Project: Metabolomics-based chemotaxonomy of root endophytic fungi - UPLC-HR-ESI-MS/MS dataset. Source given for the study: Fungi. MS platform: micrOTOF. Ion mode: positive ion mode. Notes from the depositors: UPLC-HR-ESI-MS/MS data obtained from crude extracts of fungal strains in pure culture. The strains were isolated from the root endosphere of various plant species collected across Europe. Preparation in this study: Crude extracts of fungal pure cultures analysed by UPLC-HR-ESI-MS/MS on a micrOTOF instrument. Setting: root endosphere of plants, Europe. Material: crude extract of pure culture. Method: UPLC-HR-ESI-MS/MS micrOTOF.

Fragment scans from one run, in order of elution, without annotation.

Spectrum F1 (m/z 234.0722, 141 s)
182.0904	100
182.0990	92
117.0669	74
117.0737	63
212.0974	56
212.1067	49
141.0745	46
143.0805	46
182.1075	45
117.0600	43
182.0818	42
135.0454	42
130.0662	41
141.0669	41
156.0719	38
143.0729	38
147.1120	38
147.1197	37
130.0735	36
119.0889	35
188.0777	35
128.0605	34

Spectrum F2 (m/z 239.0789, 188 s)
109.0260	100
134.0362	62
142.0795	61
147.0889	51
141.0670	49
161.1025	44
179.0268	44
129.0614	44
107.0391	43
162.0308	41
158.0939	39
190.0162	39
107.0851	36
143.0957	30
207.0227	30
115.0622	29
119.0819	28
135.0823	28
160.0724	28
133.0674	28
175.1057	27
121.0583	26

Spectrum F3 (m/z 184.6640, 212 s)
141.0443	100
141.0368	97
123.0298	89
99.0277	87
123.0368	79
109.1056	78
99.0340	71
97.0657	67
109.0990	67
99.0214	64
124.0816	60
97.0219	58
124.0745	58
97.0282	56
109.1122	55
123.0439	52
123.0227	50
97.0595	49
141.0519	48
105.0705	46
109.0525	45
97.0720	44

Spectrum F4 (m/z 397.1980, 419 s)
107.0457	100
123.1143	61
267.1166	57
149.0595	52
109.1056	44
219.1662	43
121.1072	29
101.0476	26
161.1025	26
252.1673	24
167.0817	24
218.1613	24
111.0445	23
161.0542	23
159.1176	22
149.0285	21
185.1022	21
99.0783	21
163.1078	20
95.0800	19
175.1393	19
171.0868	19

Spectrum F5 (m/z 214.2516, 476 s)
114.0833	100
114.0901	99
100.0732	53
114.0969	49
114.0765	48
100.0796	47
154.0711	30
109.0393	29
177.0271	29
177.0186	28
109.0459	26
197.0664	25
100.0669	24
101.0540	24
130.0807	24
100.0860	23
131.0677	23
169.0990	23
173.1280	23
173.1364	23
144.0622	22
159.0776	22

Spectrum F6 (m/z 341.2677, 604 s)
100.0796	100
100.0733	95
123.0439	70
100.0860	50
123.0368	50
123.0509	48
95.0862	46
95.0491	45
341.2687	45
100.0669	42
95.0800	38
95.0429	37
95.0553	33
134.1024	31
125.0598	28
106.0885	26
95.0924	25
106.0820	23
125.0669	23
227.1445	22
134.1098	22
280.2594	22

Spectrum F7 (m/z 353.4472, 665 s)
97.1033	100
95.0862	99
95.0800	94
97.1096	94
95.0924	61
123.1144	61
123.1214	51
97.0970	49
95.0738	46
97.0595	46
109.0990	44
110.1030	44
97.0657	41
97.1158	41
110.1096	36
109.1056	34
135.1119	34
123.1073	32
163.1403	32
171.1201	31
123.1426	30
171.1118	30

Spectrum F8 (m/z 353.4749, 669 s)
95.0800	100
121.1003	94
109.0990	92
95.0862	86
97.1033	83
109.1056	77
107.0852	74
121.0933	71
121.1073	67
149.1293	67
97.0970	66
107.0917	64
109.0924	61
149.1371	58
135.1119	56
135.1193	52
97.1096	50
95.0738	49
97.0595	46
107.0786	39
97.0657	38
119.0889	37
